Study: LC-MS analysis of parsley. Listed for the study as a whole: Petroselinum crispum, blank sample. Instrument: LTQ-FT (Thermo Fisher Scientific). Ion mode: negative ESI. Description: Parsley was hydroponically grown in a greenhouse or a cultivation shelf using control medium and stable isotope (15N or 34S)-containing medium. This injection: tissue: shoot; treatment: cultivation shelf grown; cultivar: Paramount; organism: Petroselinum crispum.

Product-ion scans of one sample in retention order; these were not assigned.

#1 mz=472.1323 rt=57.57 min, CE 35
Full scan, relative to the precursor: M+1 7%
mz,intensity
428.211,12
427.219,27
326.228,14
325.129,61
308.164,23
307.136,100
163.960,9
162.997,71
145.044,6

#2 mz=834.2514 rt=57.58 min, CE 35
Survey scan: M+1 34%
mz,intensity
815.265,5
790.371,56
789.319,100
587.354,4

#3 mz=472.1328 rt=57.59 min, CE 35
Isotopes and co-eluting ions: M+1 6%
mz,intensity
428.183,7
427.250,27
326.186,10
325.107,60
308.248,14
307.153,100
164.076,6
162.978,60
145.029,6

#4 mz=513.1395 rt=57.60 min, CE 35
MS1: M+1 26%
mz,intensity
469.280,46
349.182,100
325.269,6
163.043,50

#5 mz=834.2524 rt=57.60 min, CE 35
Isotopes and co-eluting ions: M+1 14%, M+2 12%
mz,intensity
790.315,57
789.269,100
657.779,6

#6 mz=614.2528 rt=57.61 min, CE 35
mz,intensity
596.672,68
595.453,68
572.752,47
570.462,100
569.048,74
567.614,44
527.616,38
465.408,42
401.472,41
399.088,63

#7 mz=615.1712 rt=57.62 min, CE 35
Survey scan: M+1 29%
mz,intensity
554.353,10
514.251,20
473.265,27
472.225,100
471.308,46
470.223,26
469.240,11
452.146,11
428.246,15
307.219,9

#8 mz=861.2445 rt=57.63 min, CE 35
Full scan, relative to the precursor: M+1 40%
mz,intensity
817.246,100

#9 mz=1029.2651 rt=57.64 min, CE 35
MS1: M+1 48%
mz,intensity
985.712,7
985.078,100
982.537,5
967.404,5
910.380,5
703.008,9
699.219,4
446.003,8

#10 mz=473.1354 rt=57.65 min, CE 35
mz,intensity
429.288,10
428.246,38
327.183,15
326.172,64
325.172,41
309.172,22
308.111,100
307.112,58
163.972,37
162.970,68

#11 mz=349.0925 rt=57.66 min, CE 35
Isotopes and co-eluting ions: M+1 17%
mz,intensity
229.098,10
200.983,100
145.028,6

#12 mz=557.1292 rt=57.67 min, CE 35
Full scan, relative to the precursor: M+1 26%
mz,intensity
513.181,100

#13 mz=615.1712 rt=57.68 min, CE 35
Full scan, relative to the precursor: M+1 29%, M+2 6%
mz,intensity
553.234,8
513.160,20
471.173,100
469.202,33
451.163,8
427.279,18
349.208,5
325.207,7
307.204,11

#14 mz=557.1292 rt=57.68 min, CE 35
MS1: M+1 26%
mz,intensity
514.201,100
513.477,19

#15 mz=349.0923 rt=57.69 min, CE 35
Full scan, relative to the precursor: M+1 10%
mz,intensity
229.077,8
200.986,100

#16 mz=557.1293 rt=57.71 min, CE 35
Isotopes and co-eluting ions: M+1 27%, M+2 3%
mz,intensity
513.148,100

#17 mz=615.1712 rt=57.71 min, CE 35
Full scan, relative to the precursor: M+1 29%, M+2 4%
mz,intensity
553.291,9
513.171,16
471.254,100
469.293,28
451.235,8
427.263,15
349.185,7
325.234,6
307.085,11

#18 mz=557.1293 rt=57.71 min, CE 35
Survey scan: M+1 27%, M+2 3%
mz,intensity
514.051,100

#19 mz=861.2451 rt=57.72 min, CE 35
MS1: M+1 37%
mz,intensity
817.291,100

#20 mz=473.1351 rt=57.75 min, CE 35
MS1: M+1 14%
mz,intensity
429.232,13
428.207,41
327.128,15
326.167,64
325.150,43
309.222,22
308.107,100
307.132,66
164.047,35
162.964,65

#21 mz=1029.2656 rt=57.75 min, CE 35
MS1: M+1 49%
mz,intensity
1011.437,11
985.255,100
984.225,5
956.244,16
944.420,9
908.956,8
830.541,8
821.225,5
651.571,5
381.394,4

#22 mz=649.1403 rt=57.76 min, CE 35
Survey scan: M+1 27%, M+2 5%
mz,intensity
635.355,23
632.483,44
631.308,43
606.357,100
574.662,12
563.779,23
559.583,19
457.458,21
272.079,12
255.219,18

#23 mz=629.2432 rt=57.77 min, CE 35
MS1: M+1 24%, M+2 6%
mz,intensity
611.243,22
597.285,11
585.351,100
567.072,6
467.317,6
466.348,8
465.316,10
385.141,6
321.073,8
275.178,6

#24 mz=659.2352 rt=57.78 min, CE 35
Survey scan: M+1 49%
mz,intensity
627.277,100
583.381,86

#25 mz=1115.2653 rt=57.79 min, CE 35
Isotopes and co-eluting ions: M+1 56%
mz,intensity
1071.117,41
1028.336,5
1027.354,100
971.654,6
863.094,5
639.237,5
603.546,4

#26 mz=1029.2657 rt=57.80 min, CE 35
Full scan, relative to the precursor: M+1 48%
mz,intensity
1012.436,17
1011.581,70
997.207,19
986.430,100
985.400,20
965.378,42
881.553,14
865.504,14
854.208,31
827.721,17

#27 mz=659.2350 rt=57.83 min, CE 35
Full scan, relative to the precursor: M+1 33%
mz,intensity
627.224,100
583.324,86

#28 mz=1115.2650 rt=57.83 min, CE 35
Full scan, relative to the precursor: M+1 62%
mz,intensity
1088.000,11
1085.121,8
1071.227,42
1041.656,5
1027.334,100
985.302,7
814.343,6
789.067,6
696.565,9
513.203,11

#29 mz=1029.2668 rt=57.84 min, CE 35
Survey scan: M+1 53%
mz,intensity
1013.424,15
1012.429,100
986.115,68
985.218,66
970.481,21
896.813,19
877.026,22
716.360,22
697.947,13
563.553,19

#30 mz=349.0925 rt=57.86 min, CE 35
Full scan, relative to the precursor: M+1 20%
mz,intensity
229.151,10
202.017,31
201.039,100
145.033,4

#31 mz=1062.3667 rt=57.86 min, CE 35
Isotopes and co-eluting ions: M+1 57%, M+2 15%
mz,intensity
1018.455,100
1017.816,23
1000.389,10
974.256,11
956.676,8
927.881,7
899.535,6
898.039,5
590.292,5

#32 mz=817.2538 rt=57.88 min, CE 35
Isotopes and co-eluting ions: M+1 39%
mz,intensity
773.303,100
771.630,12
641.391,15
640.657,12
635.335,12
603.217,18
563.416,28
545.245,38
299.285,13
284.114,18

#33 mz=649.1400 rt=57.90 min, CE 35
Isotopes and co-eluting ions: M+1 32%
mz,intensity
631.036,27
613.554,8
608.031,4
605.206,100
587.523,4
579.158,4
557.221,6
516.318,6
436.021,5
321.207,5

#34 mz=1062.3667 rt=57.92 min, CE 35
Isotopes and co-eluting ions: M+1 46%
mz,intensity
1030.774,7
1018.282,100
1000.199,10
974.483,31
962.422,8
956.736,19
956.001,9
930.263,13
590.379,11
587.199,12

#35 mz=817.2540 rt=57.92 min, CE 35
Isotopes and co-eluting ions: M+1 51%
mz,intensity
773.437,100
772.625,31
617.303,26
603.282,43
575.394,18
563.155,20
545.289,38
299.244,30
284.063,20
269.167,17

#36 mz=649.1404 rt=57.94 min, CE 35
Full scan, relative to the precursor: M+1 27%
mz,intensity
631.343,15
630.359,10
616.254,7
605.295,100
603.270,7
587.571,11
466.167,5
450.531,5

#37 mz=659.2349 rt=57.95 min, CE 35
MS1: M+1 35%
mz,intensity
628.302,98
627.459,39
584.401,100
583.331,27

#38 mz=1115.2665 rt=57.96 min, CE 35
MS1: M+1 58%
mz,intensity
1072.128,24
1071.458,28
1028.997,5
1028.216,100
1027.463,65
905.538,6
771.247,5
724.254,7
697.409,7
673.352,5

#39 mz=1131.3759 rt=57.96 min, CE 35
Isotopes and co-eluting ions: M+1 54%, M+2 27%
mz,intensity
1113.090,39
1101.119,88
1095.845,78
1086.981,60
1043.561,100
999.501,37
941.337,75
678.837,42
671.449,36
557.071,67

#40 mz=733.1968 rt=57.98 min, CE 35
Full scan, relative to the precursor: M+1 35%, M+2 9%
mz,intensity
715.348,29
713.818,11
703.379,9
689.409,100
688.513,49
670.383,11
643.427,12
599.343,28
572.630,10
525.486,9

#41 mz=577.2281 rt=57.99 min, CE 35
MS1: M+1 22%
mz,intensity
559.441,61
558.839,18
554.974,8
541.336,7
533.183,11
531.282,100
517.270,63
514.912,10
401.415,11
174.996,7

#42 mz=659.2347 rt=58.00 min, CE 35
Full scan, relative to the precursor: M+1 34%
mz,intensity
628.272,100
627.245,34
584.301,93
583.314,30

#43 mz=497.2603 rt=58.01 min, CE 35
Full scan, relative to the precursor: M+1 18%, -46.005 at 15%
mz,intensity
451.347,100
305.142,7

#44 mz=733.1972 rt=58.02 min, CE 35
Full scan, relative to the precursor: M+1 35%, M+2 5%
mz,intensity
715.330,8
714.414,7
710.370,4
689.381,100
688.465,5
686.426,5
613.518,6
599.174,14
545.174,5
417.055,7

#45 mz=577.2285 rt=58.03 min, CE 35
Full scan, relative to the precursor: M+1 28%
mz,intensity
559.228,100
541.346,11
531.366,36
517.320,49
515.411,14
505.062,8
497.314,15
459.316,15
193.128,9
175.114,9

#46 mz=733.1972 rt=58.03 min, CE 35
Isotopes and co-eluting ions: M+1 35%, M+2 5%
mz,intensity
716.258,15
690.427,100
689.396,37
687.689,12
680.865,10
613.383,8
595.099,9
584.225,10
572.181,11
560.558,14

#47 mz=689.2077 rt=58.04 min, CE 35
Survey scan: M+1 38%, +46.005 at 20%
mz,intensity
605.336,5
587.252,100

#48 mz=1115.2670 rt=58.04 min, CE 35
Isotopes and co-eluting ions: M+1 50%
mz,intensity
1072.188,24
1071.397,16
1028.316,100
986.144,4
819.563,5

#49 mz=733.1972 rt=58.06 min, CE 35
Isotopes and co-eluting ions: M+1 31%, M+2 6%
mz,intensity
716.445,34
715.787,78
690.540,92
689.790,100
672.565,34
639.869,27
545.287,31
519.168,32
477.393,34
345.188,29

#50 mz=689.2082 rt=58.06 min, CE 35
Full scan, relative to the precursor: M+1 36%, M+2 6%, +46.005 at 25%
mz,intensity
587.251,100

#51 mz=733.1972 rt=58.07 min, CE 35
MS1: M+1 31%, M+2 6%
mz,intensity
717.582,33
691.276,100
648.789,32
647.332,54
639.324,26
591.281,26
573.734,31
571.112,48
559.609,42
546.276,22

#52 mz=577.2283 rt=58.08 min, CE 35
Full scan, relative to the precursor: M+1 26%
mz,intensity
560.382,43
559.349,100
542.207,17
518.274,26
517.384,35
498.239,13
460.276,18
459.521,14
401.265,17
174.955,21

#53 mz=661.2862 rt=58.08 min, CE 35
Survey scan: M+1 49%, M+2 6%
mz,intensity
643.316,10
629.366,100
611.334,12
601.405,5
585.382,5
504.246,7

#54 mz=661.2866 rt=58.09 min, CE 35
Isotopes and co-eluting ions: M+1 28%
mz,intensity
643.243,10
629.303,100
611.330,11
601.322,6
585.369,5
504.261,6

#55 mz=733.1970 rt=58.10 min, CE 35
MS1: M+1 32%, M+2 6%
mz,intensity
717.486,49
716.811,25
716.038,24
691.157,100
689.233,32
647.138,66
592.426,22
591.434,31
462.982,28
216.897,30

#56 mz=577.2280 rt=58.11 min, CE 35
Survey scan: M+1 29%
mz,intensity
560.336,20
559.339,100
541.284,7
518.314,20
517.213,60
459.242,12
401.282,9
337.238,12
174.825,26
173.102,7

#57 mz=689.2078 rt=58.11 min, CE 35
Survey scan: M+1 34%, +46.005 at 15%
mz,intensity
606.357,5
605.255,5
588.259,83
587.266,100

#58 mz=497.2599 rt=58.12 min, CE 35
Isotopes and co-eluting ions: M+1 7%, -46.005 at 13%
mz,intensity
479.298,4
451.274,100

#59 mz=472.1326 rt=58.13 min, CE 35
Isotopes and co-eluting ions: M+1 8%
mz,intensity
428.199,7
427.200,28
326.150,8
325.102,63
308.209,15
307.136,100
163.963,4
163.068,61
144.948,5

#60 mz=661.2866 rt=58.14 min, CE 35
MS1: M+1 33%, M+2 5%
mz,intensity
644.284,9
643.323,5
630.356,100
629.380,54
612.433,10
611.342,6
602.419,7
505.398,5
